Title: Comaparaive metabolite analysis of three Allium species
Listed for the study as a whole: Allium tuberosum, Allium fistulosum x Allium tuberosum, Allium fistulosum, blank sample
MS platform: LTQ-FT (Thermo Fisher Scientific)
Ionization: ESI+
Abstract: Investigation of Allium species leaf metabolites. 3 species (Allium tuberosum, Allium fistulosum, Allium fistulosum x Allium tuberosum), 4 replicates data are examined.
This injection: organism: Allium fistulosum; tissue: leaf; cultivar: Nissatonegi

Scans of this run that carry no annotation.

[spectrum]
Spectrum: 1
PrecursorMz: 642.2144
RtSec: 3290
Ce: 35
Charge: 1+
                  M/Z    Relative intensity
              191.085                     3
              207.017                    14
              223.132                    19
              251.144                     2
              267.072                    26
              281.108                    11
              297.067                     8
              341.071                     9
              355.051                    73
              370.938                   100
              429.098                    22
              444.975                    37
              583.431                     4
              592.577                     9
              609.313                     2
              613.143                     4
              614.311                     2
              623.260                     8
              624.224                     5

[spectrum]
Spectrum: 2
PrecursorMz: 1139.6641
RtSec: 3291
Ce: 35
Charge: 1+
                  M/Z    Relative intensity
             1010.444                     4
             1053.616                     3
             1081.628                   100
             1082.623                     8
             1111.638                     3
             1121.621                    39
             1122.780                     3

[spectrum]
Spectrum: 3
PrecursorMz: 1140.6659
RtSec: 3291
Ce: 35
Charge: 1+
                  M/Z    Relative intensity
             1010.615                     3
             1011.626                     4
             1053.550                     3
             1054.642                     3
             1081.645                   100
             1082.579                    81
             1083.619                     3
             1111.652                     3
             1112.628                     2
             1121.605                    38
             1122.616                    35

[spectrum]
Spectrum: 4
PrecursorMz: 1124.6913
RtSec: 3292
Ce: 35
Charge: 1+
                  M/Z    Relative intensity
              864.538                     2
              994.685                     6
              995.641                     6
             1037.682                     3
             1038.605                     4
             1062.730                     2
             1065.618                    68
             1066.662                   100
             1067.618                     5
             1095.624                     2
             1096.647                     4
             1105.656                    17
             1106.690                    23

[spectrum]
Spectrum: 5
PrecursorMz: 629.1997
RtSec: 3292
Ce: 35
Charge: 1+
                  M/Z    Relative intensity
              207.211                    17
              264.941                     9
              291.132                    11
              298.041                     8
              341.961                    20
              355.145                    14
              356.110                    13
              371.026                    21
              372.073                    13
              397.311                    10
              407.312                     8
              415.325                    20
              416.241                    16
              417.419                    11
              424.441                     8
              436.280                     7
              445.757                    22
              489.365                     9
              501.738                     8
              517.472                    11
              519.541                     9
              535.369                    10
              537.017                     9
              547.783                     8
              553.415                     9
              554.323                     9
              570.536                    15
              573.965                    18
              582.832                    13
              584.309                     8
              593.331                    17
              593.962                     7
              597.122                    14
              610.520                    41
              611.388                   100
              612.404                     8

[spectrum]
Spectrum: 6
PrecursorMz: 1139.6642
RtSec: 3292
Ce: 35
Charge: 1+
                  M/Z    Relative intensity
             1010.587                     4
             1053.688                     3
             1081.572                   100
             1082.688                     6
             1111.689                     2
             1121.584                    37
             1122.728                     2

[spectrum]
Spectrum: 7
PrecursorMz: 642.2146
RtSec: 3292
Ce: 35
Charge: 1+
                  M/Z    Relative intensity
              191.068                     3
              207.092                    12
              223.110                    23
              265.105                     2
              267.038                    24
              281.033                    10
              284.944                     2
              296.984                     6
              341.033                     7
              355.082                    76
              371.028                   100
              429.185                    21
              445.005                    38
              448.082                     2
              583.403                     2
              592.791                     7
              613.303                     3
              623.260                     5
              624.232                     3

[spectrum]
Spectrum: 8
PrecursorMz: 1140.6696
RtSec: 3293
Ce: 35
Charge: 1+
                  M/Z    Relative intensity
             1010.598                     5
             1011.573                     3
             1053.553                     2
             1054.548                     2
             1081.636                   100
             1082.665                    75
             1083.594                     3
             1111.737                     3
             1112.642                     2
             1121.679                    38
             1122.648                    30

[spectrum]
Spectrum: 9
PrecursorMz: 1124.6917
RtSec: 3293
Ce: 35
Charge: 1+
                  M/Z    Relative intensity
              994.620                     3
              995.604                     7
             1038.599                     4
             1065.744                    38
             1066.672                   100
             1067.631                     6
             1096.699                     4
             1105.751                     7
             1106.715                    26

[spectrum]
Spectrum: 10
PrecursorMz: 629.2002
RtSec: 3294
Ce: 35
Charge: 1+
                  M/Z    Relative intensity
              190.974                    14
              197.127                     8
              206.994                    10
              222.989                    29
              226.120                    10
              268.094                    12
              300.058                    13
              309.197                    15
              325.707                     9
              355.138                    17
              356.116                    22
              370.988                    42
              371.987                    14
              387.272                     7
              415.289                    31
              436.373                    19
              445.928                    17
              449.396                    11
              475.128                     8
              478.541                     9
              506.523                    11
              513.179                    10
              516.454                    22
              537.530                     7
              559.534                    15
              569.687                    10
              573.782                     9
              582.236                    10
              583.392                    11
              587.412                     8
              593.448                    26
              597.334                    25
              599.447                    10
              610.506                    50
              611.349                   100
              612.231                    29

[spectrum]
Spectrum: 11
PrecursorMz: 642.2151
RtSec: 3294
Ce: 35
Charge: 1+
                  M/Z    Relative intensity
              191.121                     4
              207.044                    12
              223.051                    19
              267.029                    31
              281.103                    12
              284.946                     3
              297.094                     7
              341.013                     9
              355.053                    74
              370.968                   100
              429.053                    22
              444.900                    37
              583.433                     2
              592.712                     6
              613.282                     4
              623.301                    10
              624.303                     5

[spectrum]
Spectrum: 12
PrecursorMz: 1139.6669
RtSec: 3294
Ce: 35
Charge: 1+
                  M/Z    Relative intensity
             1010.595                     4
             1053.624                     2
             1081.570                   100
             1082.690                     6
             1111.596                     3
             1121.606                    39
             1122.635                     3

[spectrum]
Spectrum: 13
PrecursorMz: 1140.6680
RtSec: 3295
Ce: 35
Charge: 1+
                  M/Z    Relative intensity
             1010.599                     4
             1011.564                     2
             1053.619                     3
             1054.661                     2
             1081.643                   100
             1082.622                    64
             1083.490                     3
             1111.531                     3
             1121.654                    37
             1122.652                    26

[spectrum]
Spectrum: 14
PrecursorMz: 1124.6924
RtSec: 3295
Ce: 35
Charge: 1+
                  M/Z    Relative intensity
              864.453                     2
              994.563                     3
              995.597                     6
             1038.677                     4
             1065.669                    32
             1066.627                   100
             1067.580                     7
             1096.681                     3
             1105.785                     9
             1106.646                    25
             1107.603                     2

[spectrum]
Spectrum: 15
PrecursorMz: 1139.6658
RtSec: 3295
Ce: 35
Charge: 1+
                  M/Z    Relative intensity
             1010.562                     4
             1053.656                     2
             1081.556                   100
             1082.684                     7
             1111.774                     3
             1121.597                    37
             1122.663                     3

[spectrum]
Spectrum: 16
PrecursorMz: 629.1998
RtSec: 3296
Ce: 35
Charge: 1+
                  M/Z    Relative intensity
              222.836                    24
              267.127                    21
              297.007                    11
              332.252                    11
              356.225                    22
              367.431                    11
              370.682                    18
              372.125                    49
              385.297                    12
              408.041                    13
              415.191                    78
              416.498                    12
              417.343                    12
              430.076                    11
              454.494                    12
              479.382                    24
              487.170                    12
              489.893                    23
              500.202                    11
              517.400                    14
              522.534                    12
              541.526                    13
              545.960                    10
              555.341                    13
              559.376                    17
              570.326                    12
              571.643                    16
              583.195                    18
              584.426                    16
              592.934                    29
              593.799                    34
              597.343                    40
              610.165                    48
              611.327                   100
              612.561                    11
              620.269                    22

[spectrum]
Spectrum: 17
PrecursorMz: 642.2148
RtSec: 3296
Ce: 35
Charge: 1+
                  M/Z    Relative intensity
              190.988                     4
              207.055                    13
              223.033                    20
              251.066                     3
              267.068                    31
              281.023                    12
              284.992                     3
              296.951                    10
              341.044                    10
              355.019                    82
              370.955                   100
              429.060                    25
              444.881                    43
              448.284                     3
              583.421                     3
              592.517                     9
              609.417                     2
              613.229                     4
              623.258                     9
              624.242                     6

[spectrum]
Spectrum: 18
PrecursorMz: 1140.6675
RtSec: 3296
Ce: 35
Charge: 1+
                  M/Z    Relative intensity
             1010.571                     5
             1011.559                     3
             1053.670                     2
             1054.582                     3
             1081.581                   100
             1082.615                    76
             1083.703                     2
             1111.541                     3
             1112.730                     2
             1121.592                    38
             1122.616                    29

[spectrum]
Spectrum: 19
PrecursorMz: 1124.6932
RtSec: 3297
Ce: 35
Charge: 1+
                  M/Z    Relative intensity
              863.559                     2
              864.505                     2
              994.606                     5
              995.569                     8
             1037.697                     3
             1038.668                     4
             1065.660                    74
             1066.664                   100
             1067.724                     7
             1095.626                     3
             1096.655                     4
             1105.654                    17
             1106.680                    28

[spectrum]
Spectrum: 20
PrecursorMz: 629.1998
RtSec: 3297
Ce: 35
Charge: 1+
                  M/Z    Relative intensity
              223.177                    21
              225.096                    11
              267.098                    27
              268.111                    15
              270.172                    13
              345.318                    18
              355.242                    15
              356.118                    15
              370.989                    44
              372.043                    71
              415.034                    50
              418.471                    27
              445.101                    17
              445.906                    20
              459.311                    15
              491.049                    13
              500.928                    18
              517.507                    18
              536.415                    21
              537.555                    23
              555.857                    13
              557.696                    17
              559.843                    12
              569.677                    19
              571.432                    17
              582.603                    22
              583.533                    27
              586.484                    12
              587.174                    23
              588.505                    12
              591.368                    13
              593.593                    47
              597.275                    23
              610.477                    82
              611.386                   100
              612.323                    26

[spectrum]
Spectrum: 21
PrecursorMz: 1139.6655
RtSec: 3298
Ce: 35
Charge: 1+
                  M/Z    Relative intensity
             1010.550                     4
             1053.586                     3
             1081.603                   100
             1082.646                    10
             1111.626                     3
             1121.632                    39
             1122.658                     5

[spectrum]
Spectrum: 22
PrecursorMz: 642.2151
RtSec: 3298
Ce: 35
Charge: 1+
                  M/Z    Relative intensity
              191.105                     3
              207.028                    12
              223.146                    20
              251.078                     2
              267.018                    28
              281.128                     9
              284.894                     3
              296.970                     6
              341.126                     9
              355.022                    68
              370.953                   100
              429.037                    21
              444.963                    35
              448.181                     3
              583.458                     2
              592.720                     6
              609.354                     2
              613.192                     4
              623.326                     9
              624.374                     3

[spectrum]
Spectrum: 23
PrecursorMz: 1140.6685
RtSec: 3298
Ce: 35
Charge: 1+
                  M/Z    Relative intensity
             1010.569                     4
             1011.650                     3
             1053.611                     3
             1054.612                     2
             1081.569                   100
             1082.609                    73
             1083.658                     3
             1111.635                     3
             1121.630                    39
             1122.635                    28

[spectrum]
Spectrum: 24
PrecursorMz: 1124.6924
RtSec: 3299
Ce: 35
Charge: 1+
                  M/Z    Relative intensity
              994.546                     4
              995.554                     8
             1037.762                     3
             1038.777                     5
             1065.616                    55
             1066.615                   100
             1067.579                     8
             1096.707                     4
             1105.666                    13
             1106.644                    26
             1107.693                     2

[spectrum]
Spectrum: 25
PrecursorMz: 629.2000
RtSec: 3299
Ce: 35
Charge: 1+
                  M/Z    Relative intensity
              207.032                     8
              223.175                     9
              241.254                     7
              259.077                     9
              267.242                     5
              355.973                    26
              371.121                    39
              372.001                    22
              395.143                    11
              414.338                     6
              415.334                    22
              417.317                     6
              437.153                    10
              439.283                     6
              444.867                    12
              445.872                     6
              463.508                    16
              516.287                     7
              534.840                     8
              541.509                    11
              543.754                     9
              544.723                     8
              545.573                     6
              553.273                     7
              560.423                     8
              570.361                     6
              572.721                    12
              582.236                    15
              586.962                     6
              587.601                     6
              591.468                     7
              593.100                    17
              595.571                     6
              610.784                    25
              611.517                   100
              612.540                     6

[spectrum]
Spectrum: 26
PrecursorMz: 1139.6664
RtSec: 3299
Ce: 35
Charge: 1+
                  M/Z    Relative intensity
             1010.719                     4
             1053.583                     3
             1081.615                   100
             1082.750                     8
             1111.694                     3
             1121.602                    36
             1122.709                     4

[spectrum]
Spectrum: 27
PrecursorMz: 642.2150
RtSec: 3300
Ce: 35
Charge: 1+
                  M/Z    Relative intensity
              191.167                     4
              207.035                    13
              223.115                    21
              251.127                     3
              267.056                    29
              281.095                    10
              284.864                     2
              296.928                     6
              341.151                     7
              355.068                    73
              370.886                   100
              388.658                     2
              429.043                    24
              444.306                     2
              444.985                    35
              592.801                     6
              609.213                     2
              613.270                     3
              623.344                    10
              624.339                     4

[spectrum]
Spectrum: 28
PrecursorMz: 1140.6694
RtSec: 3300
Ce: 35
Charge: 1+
                  M/Z    Relative intensity
             1010.530                     4
             1011.685                     3
             1053.595                     3
             1054.624                     3
             1081.591                   100
             1082.629                    75
             1083.521                     4
             1111.653                     3
             1121.679                    35
             1122.644                    31

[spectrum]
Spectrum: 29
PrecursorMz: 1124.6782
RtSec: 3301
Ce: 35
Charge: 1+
                  M/Z    Relative intensity
              863.583                     3
              994.586                     8
              995.610                     5
             1037.629                     3
             1038.659                     3
             1065.622                   100
             1066.650                    78
             1067.640                     3
             1095.688                     4
             1096.626                     3
             1105.658                    25
             1106.685                    19

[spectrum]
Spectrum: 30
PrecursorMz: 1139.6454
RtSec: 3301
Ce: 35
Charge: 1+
                  M/Z    Relative intensity
             1010.658                     4
             1053.575                     3
             1081.614                   100
             1082.690                     4
             1111.697                     3
             1121.651                    40

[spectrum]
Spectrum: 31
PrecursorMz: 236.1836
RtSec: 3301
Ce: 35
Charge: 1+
                  M/Z    Relative intensity
               86.041                   100
               87.093                    60

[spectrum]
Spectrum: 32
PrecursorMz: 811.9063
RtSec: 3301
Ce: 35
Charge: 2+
                  M/Z    Relative intensity
              308.195                     3
              538.153                     2
              666.223                    13
              666.960                     5
              680.242                    44
              681.044                    18
              722.982                    10
              723.631                     3
              728.170                     4
              736.800                   100
              737.517                    40
              788.369                    14
              789.031                    11
              793.688                    14
              794.690                     3
              802.212                     9
              994.464                     3
              995.474                     4
             1065.560                     5
             1066.546                     6
             1067.596                     2
             1164.641                     9
             1165.555                    16
             1166.529                     6
             1167.585                     3
             1221.765                     4
             1222.610                     8
             1223.660                     2

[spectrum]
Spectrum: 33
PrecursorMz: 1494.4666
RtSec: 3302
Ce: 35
                  M/Z    Relative intensity
              534.137                    35
             1081.648                    55
             1475.928                   100

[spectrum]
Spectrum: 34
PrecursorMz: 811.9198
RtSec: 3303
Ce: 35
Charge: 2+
                  M/Z    Relative intensity
              308.271                     3
              665.763                     3
              666.426                    10
              667.090                     4
              680.273                    44
              681.055                    18
              723.023                    16
              728.466                     3
              736.830                   100
              737.567                    29
              788.423                    17
              789.124                     7
              793.400                     3
              794.078                     9
              802.205                     7
              994.442                     2
              995.516                     4
             1065.461                     3
             1066.538                     6
             1067.454                     2
             1164.721                    11
             1165.618                    15
             1166.614                     7
             1167.531                     2
             1221.580                     3
             1222.526                     7
             1223.531                     3

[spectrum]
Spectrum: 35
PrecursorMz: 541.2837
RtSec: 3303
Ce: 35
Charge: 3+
                  M/Z    Relative intensity
              456.256                     3
              475.071                     2
              482.164                     7
              491.437                    23
              497.886                     8
              509.806                    18
              525.842                    11
              582.627                     2
              583.273                     2
              626.359                     3
              680.019                     9
              736.364                   100
              736.999                    94

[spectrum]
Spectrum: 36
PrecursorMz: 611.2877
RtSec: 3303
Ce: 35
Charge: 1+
                  M/Z    Relative intensity
              195.081                    13
              196.082                     7
              236.159                     7
              237.104                     3
              365.267                     6
              366.253                    11
              367.266                     4
              368.188                     4
              369.193                    11
              397.279                    47
              398.285                    99
              399.278                    16
              435.293                     3
              436.261                     8
              437.201                    14
              438.248                     3
              448.270                    41
              449.289                   100
              450.288                    15
              561.292                     2
              578.279                    36
              579.287                     6
              592.202                     4
              593.309                     6

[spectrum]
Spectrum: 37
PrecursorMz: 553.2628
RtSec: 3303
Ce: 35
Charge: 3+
                  M/Z    Relative intensity
              425.943                    13
              457.072                    14
              460.753                    12
              466.444                     7
              473.790                    11
              481.276                    10
              498.313                     8
              504.702                     7
              520.006                     8
              527.491                    10
              529.536                    14
              532.343                     9
              533.398                    10
              538.440                    24
              541.739                    33
              542.401                     9
              547.344                     7
              575.453                    30
              583.362                     8
              621.943                    22
              623.103                     8
              630.324                     9
              631.751                    34
              632.383                    20
              668.110                     7
              669.118                     7
              676.513                    25
              680.398                     7
              681.670                    11
              690.524                   100
              691.469                     8
              701.538                    26
              724.491                     8
              733.129                    24
              747.024                    18
              821.163                     8

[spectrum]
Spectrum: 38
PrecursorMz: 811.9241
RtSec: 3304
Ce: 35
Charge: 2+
                  M/Z    Relative intensity
              308.221                     2
              666.171                     9
              667.030                     3
              680.440                    50
              681.451                     5
              723.041                    14
              724.053                     2
              728.159                     5
              736.944                   100
              737.982                    10
              788.498                    19
              789.471                     3
              793.619                    10
              794.561                     5
              802.042                     3
              802.765                     5
              995.413                     2
             1065.528                     4
             1066.511                     7
             1067.583                     2
             1164.609                     8
             1165.514                    14
             1166.507                     5
             1221.771                     4
             1222.672                     7
             1223.576                     2

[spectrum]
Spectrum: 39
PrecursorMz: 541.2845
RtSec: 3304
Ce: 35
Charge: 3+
                  M/Z    Relative intensity
              456.253                     2
              482.068                     3
              491.412                    19
              497.667                     6
              498.376                     4
              509.753                    15
              525.445                     5
              526.121                     3
              582.729                     3
              626.397                     3
              679.874                     7
              680.567                     4
              736.266                   100
              736.983                    94
              808.456                     2

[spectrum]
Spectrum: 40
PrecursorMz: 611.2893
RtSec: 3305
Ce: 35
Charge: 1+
                  M/Z    Relative intensity
              195.161                    14
              196.091                     5
              197.175                     2
              224.199                     3
              236.130                     7
              237.174                     3
              365.266                     5
              366.246                    11
              367.221                     3
              368.391                     7
              369.218                    11
              370.187                     2
              397.248                    43
              398.196                    96
              399.242                    22
              414.449                     4
              435.300                     2
              436.184                     7
              437.175                    13
              438.333                     2
              448.203                    46
              449.207                   100
              450.254                    25
              578.211                    35
              579.240                     8
              592.221                     4
              593.311                     5
